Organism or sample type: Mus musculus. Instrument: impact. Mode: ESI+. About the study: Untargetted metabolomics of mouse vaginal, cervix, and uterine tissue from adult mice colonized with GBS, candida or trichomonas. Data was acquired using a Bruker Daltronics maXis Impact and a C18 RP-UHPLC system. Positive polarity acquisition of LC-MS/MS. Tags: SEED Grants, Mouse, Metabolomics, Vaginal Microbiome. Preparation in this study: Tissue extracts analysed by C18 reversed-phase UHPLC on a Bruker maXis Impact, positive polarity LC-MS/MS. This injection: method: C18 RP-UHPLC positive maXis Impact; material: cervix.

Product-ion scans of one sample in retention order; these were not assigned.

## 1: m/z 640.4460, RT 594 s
640.4473=100
284.2652=3
283.2598=3
255.2337=3

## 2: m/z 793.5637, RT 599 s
791.5504=9
790.5357=22
781.5620=9
780.5523=15
748.4992=11
747.4969=16
732.5101=6
731.5032=7
722.4811=7
721.4780=14
653.5493=12
650.5197=9
649.5174=20
627.5349=5
623.4993=7
597.4924=8
575.5045=5
184.0723=100
164.0086=19
146.9816=26
120.9668=8
86.0986=6

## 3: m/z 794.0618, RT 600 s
791.5430=16
790.8633=4
790.5341=16
781.5641=8
780.5548=22
748.4976=9
747.4919=19
732.5023=8
731.4993=10
721.4791=9
654.5547=8
653.5529=8
651.5388=5
650.5137=12
649.5148=15
623.5010=9
597.4967=10
185.0746=6
184.0723=100
164.0080=15
146.9813=19
120.9671=6

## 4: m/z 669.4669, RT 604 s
669.4689=100
311.2941=5
283.2651=3
264.2666=2
226.9501=3
158.9646=2

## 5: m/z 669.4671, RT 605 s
669.4669=100
311.2957=3
264.2782=2
226.9507=4

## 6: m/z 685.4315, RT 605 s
685.4348=100
683.8062=10
683.4585=24
683.1265=27
682.7939=24
682.6378=7
682.4915=7
618.5005=5
311.2917=7

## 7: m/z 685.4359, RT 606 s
685.4368=100
683.8077=14
683.6370=7
683.4573=43
683.3799=6
683.1264=52
682.7980=32
682.6353=6
682.4836=6

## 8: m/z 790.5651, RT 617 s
790.5707=64
788.5176=43
733.5023=16
732.5026=50
731.4988=100
731.4203=7
731.3790=7
729.4809=10
651.5214=7
650.5253=34
649.5226=47
646.4921=8
608.5059=13
607.5031=27
586.5287=12
585.5263=8
185.0794=7
184.0728=41
164.0087=8
146.9796=27
86.0980=10
85.1046=10

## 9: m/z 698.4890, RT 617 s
698.4880=100
312.2973=3
311.2963=9
226.9504=5

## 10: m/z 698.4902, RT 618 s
698.4893=100
311.2933=8
226.9492=4
115.1112=2

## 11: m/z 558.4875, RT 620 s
558.4874=100
226.9446=6
158.9609=7

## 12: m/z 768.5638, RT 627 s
768.5534=17
766.5403=16
765.8581=5
765.5119=7
724.5000=5
723.4909=8
710.4874=5
709.4754=6
627.5243=4
626.5179=4
625.5198=12
624.5074=5
603.5372=8
585.4814=5
563.4991=6
341.3058=4
226.9522=5
185.0739=5
184.0726=100
164.0079=20
146.9806=10
120.9649=7

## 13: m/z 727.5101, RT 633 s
727.5127=100
184.0734=8

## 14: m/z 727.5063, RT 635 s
727.5097=100
685.4382=6
226.9508=4
184.0728=5
158.9618=4

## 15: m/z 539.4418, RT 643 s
539.4419=100
537.3411=5
536.5788=4
536.3441=6
282.2783=3
265.9594=7
226.9489=4
197.9738=3
158.9627=9
129.9875=17
90.9798=3

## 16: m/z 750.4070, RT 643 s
750.4028=2
713.3956=4
712.3868=16
711.3783=49
711.2794=2
710.3867=45
709.3804=100
385.2752=3
361.2681=3
184.0706=6

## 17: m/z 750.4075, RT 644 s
713.3856=3
712.3826=17
711.3829=49
710.3849=51
709.3817=100
361.2734=5
184.0722=6

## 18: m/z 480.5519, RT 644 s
480.5502=100
478.5381=8

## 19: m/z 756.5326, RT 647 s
756.5314=82
754.5203=3
753.4061=4
713.3870=26
713.3337=7
712.3842=100
712.2571=4
711.3865=13
570.5211=3
361.2714=4
184.0723=50
158.9639=4

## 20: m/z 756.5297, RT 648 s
756.5305=81
754.5284=4
753.5100=4
753.4141=5
714.3917=5
713.3884=26
712.3834=100
711.3825=14
695.4368=5
613.5526=4
570.5308=4
549.4855=4
362.2771=3
226.9486=6
203.1806=3
184.0722=57
146.9807=9

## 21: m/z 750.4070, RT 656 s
747.5055=4
713.3944=2
712.3854=18
712.3123=2
711.3838=44
711.2895=2
710.3868=39
709.3815=100
607.5020=3
386.2743=9
385.2733=26
365.2673=2
364.2535=5
361.2736=4
279.2667=3
266.2847=3
184.0746=3
146.9792=3
133.1002=2

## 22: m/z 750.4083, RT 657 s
750.4103=3
748.5128=3
747.5196=6
713.3892=3
712.3801=17
711.3792=48
711.2981=5
710.3831=52
709.3802=100
386.2773=7
385.2733=31
364.2596=8
362.2772=2
361.2753=9
279.2651=3
185.0750=4
184.0728=10
146.9818=4
145.1010=3
119.0879=3
107.0864=4

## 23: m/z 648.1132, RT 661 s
648.1085=100
645.4427=7

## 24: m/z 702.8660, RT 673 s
682.1249=4
632.4274=5
561.5042=4
430.9139=12
364.2626=5
362.9226=14
340.2924=15
339.2865=54
339.2336=5
313.2733=6
294.9433=7
279.2681=10
265.9623=13
226.9507=100
184.0744=8
158.9627=25
129.9853=6
109.1029=5

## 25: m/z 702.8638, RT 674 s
562.5237=4
561.5288=6
430.9147=5
364.2607=4
362.9222=14
340.2953=10
339.2897=51
313.2699=6
294.9378=5
279.2653=4
227.9546=7
226.9509=100
158.9624=25
121.1011=4
90.9779=5

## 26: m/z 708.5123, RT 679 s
708.5068=7
665.4646=12
664.4593=52
663.4553=97
663.3441=5
609.3954=11
608.3958=51
607.3905=98
553.3359=9
552.3284=41
551.3294=100
551.2472=6
497.2693=5
496.2700=17
495.2641=90
439.2049=13
311.2918=4
265.9655=12
226.9518=9
129.9863=7

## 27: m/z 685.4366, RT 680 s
685.4365=100
685.2760=1
685.2026=1

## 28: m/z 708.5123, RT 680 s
665.4644=8
664.4619=41
663.4545=90
610.4156=3
609.3978=8
608.3950=37
607.3914=100
553.3262=4
552.3331=32
551.3300=83
497.2729=5
496.2697=19
495.2666=51
440.2110=3
439.2052=11
311.2940=6
265.9624=4
226.9503=9
184.0718=4

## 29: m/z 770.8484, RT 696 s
768.5805=8
768.5414=5
728.4691=8
727.4695=7
709.4807=5
629.5538=7
626.5208=6
585.4820=5
563.4963=5
430.9164=9
362.9244=25
294.9362=5
265.9611=9
227.9550=5
226.9520=100
226.9172=8
184.0723=74
158.9621=7

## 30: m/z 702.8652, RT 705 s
430.9106=5
362.9248=16
340.2888=7
339.2914=20
313.2745=4
294.9352=3
265.9612=5
226.9507=100
158.9643=27
90.9780=9

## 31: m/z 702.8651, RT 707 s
430.9168=7
362.9269=12
340.2959=7
339.2913=20
294.9388=7
279.2666=4
265.9572=5
226.9507=100
184.0741=3
158.9628=34
90.9769=5

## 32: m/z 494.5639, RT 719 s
494.5653=100
492.5491=31
242.2842=4
226.9515=31
176.9726=4
158.9640=39
90.9783=26
